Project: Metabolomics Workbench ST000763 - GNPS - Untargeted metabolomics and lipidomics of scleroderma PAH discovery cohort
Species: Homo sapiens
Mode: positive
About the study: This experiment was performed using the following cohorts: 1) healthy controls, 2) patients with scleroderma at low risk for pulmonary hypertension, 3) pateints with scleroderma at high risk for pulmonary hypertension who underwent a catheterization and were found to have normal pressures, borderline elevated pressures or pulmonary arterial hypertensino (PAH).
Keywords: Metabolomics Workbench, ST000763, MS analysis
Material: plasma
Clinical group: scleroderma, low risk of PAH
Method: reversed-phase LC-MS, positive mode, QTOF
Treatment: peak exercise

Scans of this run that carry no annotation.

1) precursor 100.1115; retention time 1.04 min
strong (>30%): 55.0574 83.0867 100.1141
medium (5-30%): 58.0675
weak (<5%): 53.0452 59.0623

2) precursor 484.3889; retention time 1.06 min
strong (>30%): 88.1134 431.3501 449.3628 467.3686 484.3862
medium (5-30%): 327.1998 385.3398 389.3418 403.3584 413.3416 421.3663
weak (<5%): 89.0620 102.1280 133.0865 177.1131 221.1345 279.2308 289.2156 291.2328 301.2155 333.2781 337.2366 395.3271 397.1970

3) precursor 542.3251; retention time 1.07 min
strong (>30%): 542.3246
medium (5-30%): 184.0743 524.3153 525.1794
weak (<5%): 86.0980 88.1132 100.1135 104.1089 119.0827 127.0764 133.0902 146.9847 187.1108 230.2442 291.1546 309.1905 318.2141 327.2020 337.0219 337.2766 425.2332 443.2520 457.3156 469.1109 471.3428 471.3719 480.3023 482.2572 483.2488 489.3567 507.3541 507.3775 524.8986 525.3866 525.4120

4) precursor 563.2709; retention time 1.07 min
strong (>30%): 503.3047 563.2716
medium (5-30%): 59.0651 419.1811 501.2902 503.2457
weak (<5%): 88.1134 119.0771 265.1277 268.1756 285.1723 285.2099 301.2197 317.1794 335.1810 378.1041 393.2134 405.1710 459.1446 483.4217 501.1421 501.1532 503.1364 503.2703 504.2276 504.2371 505.3343 510.2776 514.8702 519.2856 521.3274 527.3021 527.3275 528.3649 545.3829 545.4056

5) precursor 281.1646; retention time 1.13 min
strong (>30%): 149.0237 150.0265 151.0281 281.1648
medium (5-30%): 57.0745 121.0311 206.0878 207.0914 263.2371
weak (<5%): 58.0763 107.0861 109.1010 122.0320 123.0383 127.0888 133.0678 198.1614 205.0792 225.1024 235.2442 245.2265

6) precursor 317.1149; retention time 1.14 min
strong (>30%): 282.2487 317.1140
medium (5-30%): 234.1276 256.9687 264.2422 300.2600
weak (<5%): 67.0563 69.0763 81.0702 83.0841 88.1140 95.0857 96.0873 97.0982 98.9758 102.0861 124.1238 129.0755 133.0993 141.0968 156.1123 156.1392 169.1518 174.1229 176.1523 190.1682 196.9137 215.9553 236.2488 245.2213 246.2306 254.2587 271.2051 299.2620 300.1234 300.2151

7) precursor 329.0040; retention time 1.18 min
strong (>30%): 98.9865 174.9879 253.0009 268.2603 329.0063
medium (5-30%): 176.9855 294.2511 311.2187 311.2523 312.2304 312.2628
weak (<5%): 88.1167 102.1254 107.9734 109.1012 175.0107 177.0087 250.9948 312.1406

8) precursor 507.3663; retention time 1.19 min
strong (>30%): 507.3647
medium (5-30%): 227.1250
weak (<5%): 59.0662 339.2539 391.1104 406.2419 414.7621 447.1767 454.3263 463.3781 471.3294 472.3602 489.3346 489.3580 490.2513 490.3614

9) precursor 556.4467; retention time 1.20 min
strong (>30%): 503.4106 521.4189 539.4304 556.4414
medium (5-30%): 347.2912 371.2265 467.3917 485.3983 496.1711
weak (<5%): 88.1134 100.1130 102.1291 119.0846 133.0855 161.1325 177.1165 223.1672 241.1847 263.1273 263.2307 281.2542 299.2617 327.2035 371.2880 373.3130 387.3190 389.3077 391.2945 391.3515 393.2935 405.3601 407.3219 415.2805 457.2549 520.4084 538.3666

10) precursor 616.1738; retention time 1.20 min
strong (>30%): 616.1736
medium (5-30%): 557.1681
weak (<5%): 100.1153 173.0816 339.2855 496.1682 497.1726 498.1391 553.3143 556.2963 556.3196 556.3538 614.2395 614.2500

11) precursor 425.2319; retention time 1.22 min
strong (>30%): 133.0654 291.1588 425.2315
medium (5-30%): 85.0303 99.0460 135.0802 141.0911 177.1238 233.1144 249.1129 343.2289 389.3635 390.3080
weak (<5%): 59.0635 83.0869 88.1126 105.0683 105.0772 107.0888 119.0867 151.0773 159.1142 159.1265 169.1062 177.1312 187.1143 203.1035 203.1132 239.1419 239.1637 264.2462 275.1636 337.1687 362.3083 365.1844 408.3177

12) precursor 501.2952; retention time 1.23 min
strong (>30%): 501.2956
medium (5-30%): 59.0633
weak (<5%): 119.0867 221.1552 231.1041 377.0552 416.2201 419.1774 419.1964 433.1157 456.2409 465.3513 465.3882 484.2833 484.3738

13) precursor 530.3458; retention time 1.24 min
strong (>30%): 88.1137 530.3462
medium (5-30%): 281.2464 317.2655 389.2656
weak (<5%): 88.0758 100.1122 103.0389 119.0871 157.0482 161.1292 179.1438 203.1791 231.1007 245.2266 249.1112 263.2358 279.2302 299.2568 309.1705 415.2187 459.3779 477.3927 495.3969 513.2829 513.4188

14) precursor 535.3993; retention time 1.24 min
strong (>30%): 535.3962
medium (5-30%): 339.2509 500.3837
weak (<5%): 88.1119 197.1061 219.1333 255.1518 311.2062 337.2270 363.2990 368.2729 382.2843 402.2813 404.2821 404.2988 409.3038 418.3132 454.3730 464.3660 475.2815 481.3557 482.3678 517.3845 517.4033 518.3955

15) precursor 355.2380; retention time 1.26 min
strong (>30%): 59.0643 355.2336
medium (5-30%): 119.0857 199.0716 293.2362 299.1419 337.2487 338.1798
weak (<5%): 98.9765 102.0869 102.1311 133.0650 167.0812 188.1146 221.1192 232.9605 247.0591 255.1382 295.1814 299.1643 319.2623 337.1826

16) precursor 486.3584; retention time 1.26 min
strong (>30%): 405.3738 415.3575 433.3636 451.3797 469.3866 486.3599
medium (5-30%): 88.1135 100.1115 137.1307 161.1375 175.1479 179.1755 205.1581 217.1880 263.2395 279.2396 281.2448 291.2349 319.2773 391.3480 391.3636 397.3430 423.3687
weak (<5%): 93.0716 102.1299 133.0652 245.2190 245.2300 289.2451 293.2491 297.2450 339.2552 351.2977 387.1842 387.3648 469.2658

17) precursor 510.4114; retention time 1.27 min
strong (>30%): 439.3573 457.3666 475.3785 493.3854
medium (5-30%): 211.2030 279.2274 359.2955 365.2757 377.2728 391.3534 393.2940 415.3532 429.3702 433.3652
weak (<5%): 109.1034 195.1382 223.1675 283.1769 313.2559 315.2437 325.2454 327.2033 327.2287 329.2469 341.2796 343.2723 345.2406 351.2513 371.2957 373.3147 381.2639 405.3569 421.3419 431.3774 469.1451 491.8178

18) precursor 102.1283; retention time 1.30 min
strong (>30%): 60.0480 102.1296
medium (5-30%): 60.0849
weak (<5%): 58.0683 74.0974 84.0841

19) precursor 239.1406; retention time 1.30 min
strong (>30%): 239.1425
medium (5-30%): 105.0338 127.0510 155.0476 163.0766 170.0818 197.0908 197.1055
weak (<5%): 57.0723 58.0682 59.0563 77.0402 84.0445 84.0782 84.0847 85.0412 88.1117 110.0267 119.0864 127.0866 128.0327 133.0617 133.0898 136.0775 138.0289 152.0688 154.0848 156.0709 161.0317 169.0959 197.1334 197.1557 203.1826 209.1133 221.0982 222.1530

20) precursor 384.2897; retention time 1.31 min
strong (>30%): 88.1127 384.2890
medium (5-30%): 133.0668 331.2670
weak (<5%): 59.0645 88.0739 95.0880 134.0672 143.1015 193.0876 234.1169 249.1042 331.2532 349.2690 349.3007 366.1990 366.2990 367.2497

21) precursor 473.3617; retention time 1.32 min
strong (>30%): 59.0634 473.3591
medium (5-30%): 119.0863 392.3519 396.3524 402.3374 420.3630 437.3487 455.3609 456.2258 456.2498 456.3755
weak (<5%): 120.0897 243.1700 455.3481 471.7440

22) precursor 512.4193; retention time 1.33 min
strong (>30%): 441.3698 459.3811 477.3918 495.3995 512.4155
medium (5-30%): 133.0847 327.1988 361.2950 413.3708 423.3586 431.3922 454.1684 467.3813
weak (<5%): 89.0611 100.1095 119.0911 133.0666 135.1125 177.1152 215.1709 249.2634 327.2279 331.2519 333.2745 335.2578 347.3014 367.3383 367.3643 417.3723 439.2102 449.3560 452.2553 459.3581 476.3751 494.3884 495.3625

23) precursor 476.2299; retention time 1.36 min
strong (>30%): 431.1761 435.1180 476.2354
medium (5-30%): 375.1197 419.0833 459.2733
weak (<5%): 133.0847 223.0513 243.0184 319.0456 393.2046 429.8078 458.3692 459.3634

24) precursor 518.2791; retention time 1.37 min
strong (>30%): 88.1130 313.2731 459.2468
medium (5-30%): 146.9815
weak (<5%): 86.0971 257.2486 500.3755

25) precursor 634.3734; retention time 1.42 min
strong (>30%): 617.4203 634.3749
medium (5-30%): 88.1140 133.0856 177.1114 247.2027 291.2339 317.2494 491.2843 547.3586 617.1904
weak (<5%): 89.0597 135.0763 165.0893 184.0771 209.1195 273.2188 335.2584 379.2935 514.3580 574.3381 574.3632

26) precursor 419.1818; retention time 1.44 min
strong (>30%): 419.1839
medium (5-30%): 133.0874 318.1949 326.7111
weak (<5%): 71.0880 85.1027 88.1143 89.0618 93.0655 146.0945 149.0218 149.0287 155.0965 157.0802 177.1128 197.0811 209.1201 221.1339 239.1394 317.1700 336.2133 359.1851 359.2225 361.1873 378.1541 383.2851 401.3123 401.3362 415.2710

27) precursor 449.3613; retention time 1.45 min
strong (>30%): 432.1775
medium (5-30%): 280.1179 320.0458 336.1800 376.1136 393.0761
weak (<5%): 59.0647 159.0801 216.1510 223.0478 224.0520 244.1306 267.1603 268.1731 272.2086 375.1103 413.3224 413.3488 431.3427 431.3642

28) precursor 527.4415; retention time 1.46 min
strong (>30%): 527.4385
medium (5-30%): 59.0629
weak (<5%): 219.1705 300.2808 465.2753 467.3127 471.1282 474.3559 492.3907 510.3297 510.3972 525.7725

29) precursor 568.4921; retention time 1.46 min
strong (>30%): 509.2584 568.4933
medium (5-30%): 100.1131 104.1085 146.9817 363.2887 508.3351 551.4182
weak (<5%): 184.0772 371.2256 469.3963 508.2672 551.2849 566.5117

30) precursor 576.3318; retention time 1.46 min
strong (>30%): 459.2461 518.3178 576.3272
medium (5-30%): 88.1134 496.4216 513.3501 541.4329 559.3895 559.4541
weak (<5%): 59.0631 88.0804 100.1098 133.0832 146.9784 184.0695 225.1873 279.2289 281.2562 427.3008 455.1830 479.3924 491.3483 491.3644 491.3806 516.0010 516.2351 516.2608 517.2843 517.3228 517.3542 517.3918 541.3837

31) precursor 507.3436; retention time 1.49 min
strong (>30%): 507.3393
medium (5-30%): 447.1649 490.2278 496.3395
weak (<5%): 104.1066 105.0700 106.0706 119.0517 184.0731 185.0994 223.0471 249.1027 249.1156 250.1023 267.1548 293.0963 313.2724 327.1929 339.2496 365.1994 366.2724 370.1682 370.1918 384.1385 391.1029 405.3120 445.3161 447.1154 447.2484 459.2509 478.3307 489.3872 490.3340 497.3376 505.7279

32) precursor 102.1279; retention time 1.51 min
strong (>30%): 60.0478 102.1297
medium (5-30%): 60.0848
weak (<5%): 58.0685

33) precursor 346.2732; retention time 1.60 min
strong (>30%): 329.0048 346.2751
medium (5-30%): 98.9855 174.9915 176.9890 250.9982 252.9973 302.0288 329.0847 329.2652
weak (<5%): 81.0705 88.1120 97.0658 107.0869 115.1218 121.0985 133.1017 149.0264 168.1029 173.1325 183.1279 187.1077 198.0577 199.0191 199.1732 214.0525 229.0022 244.9232 284.0162 286.0678 286.1740 293.2397 305.2148 329.2155 329.2942

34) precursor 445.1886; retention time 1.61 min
strong (>30%): 445.1893
medium (5-30%): 223.0506 279.1125 333.0665 389.1288 428.3842
weak (<5%): 59.0638 83.0491 121.1018 133.0631 147.1160 159.0785 175.0528 185.1168 205.0319 205.0470 215.1441 239.0271 241.0586 241.0725 241.1993 257.0334 271.2090 294.1838 297.1226 297.1370 315.1742 316.2623 335.1774 350.1733 427.3231 428.1302

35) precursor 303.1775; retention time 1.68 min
strong (>30%): 121.0148 254.2227 285.1715 285.3036
medium (5-30%): 60.0451 88.1104 118.9960 137.0065 163.0802 173.0932 203.0903 220.1120 226.1149 240.2282 243.1377 244.1842 285.1868 286.1935
weak (<5%): 88.1215 138.9670 173.1294 184.0691 244.1324 268.1833 285.2214 286.2377

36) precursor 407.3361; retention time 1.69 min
strong (>30%): 239.1466 407.3312
medium (5-30%): 89.0576 133.0870 155.0152 177.1086 195.1210 223.0739 246.1278 282.0528 324.1857 325.1610 371.3035
weak (<5%): 59.0637 88.1097 102.1364 273.2189 324.1451 371.2818

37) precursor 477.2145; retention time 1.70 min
strong (>30%): 229.0010 435.1697 477.2126
medium (5-30%): 117.0101 165.0311 183.0418 379.1078
weak (<5%): 147.0207 159.0227 271.0511 417.1655 434.2387 441.3689 459.3815

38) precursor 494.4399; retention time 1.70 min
strong (>30%): 88.1139 494.4415
medium (5-30%): 229.0044 435.1690 435.2737 477.2276
weak (<5%): 86.0984 100.1111 133.0849 163.0071 163.0217 164.0232 165.0339 183.0394 283.1668 379.1023 417.1674 434.2753 434.3665 438.1637 440.3639 441.2992 453.1497 453.1981 458.3657 458.4004 459.3320 459.3637 459.4042 476.3647 477.1814 477.2548 477.2807 477.3108 477.3673 477.3997

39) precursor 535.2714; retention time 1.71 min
strong (>30%): 535.2683
medium (5-30%): 59.0631 255.1585 500.3747 518.3935
weak (<5%): 88.1139 221.1377 222.1673 229.0015 277.2169 283.1852 303.2263 339.2574 345.2748 393.2633 394.2953 403.2800 414.9440 419.3560 435.1669 464.3646 475.3082 476.2130 477.2209 481.3737 482.3822 499.3850 517.3784 517.3961 518.2619 518.3731

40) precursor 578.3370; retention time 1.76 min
strong (>30%): 578.3368
medium (5-30%): 88.1139 435.1694
weak (<5%): 59.0626 102.1291 119.0866 133.0654 147.1162 184.1468 229.0030 235.1480 237.1655 297.1332 309.1348 370.1156 377.0909 413.1971 433.1491 436.1660 449.1507 457.2025 464.3865 479.2198 491.2284 515.3002 517.1715 518.2606 518.3021 519.3129 522.3439 533.2946 543.2636 543.4135 560.4697 561.2834 561.4199
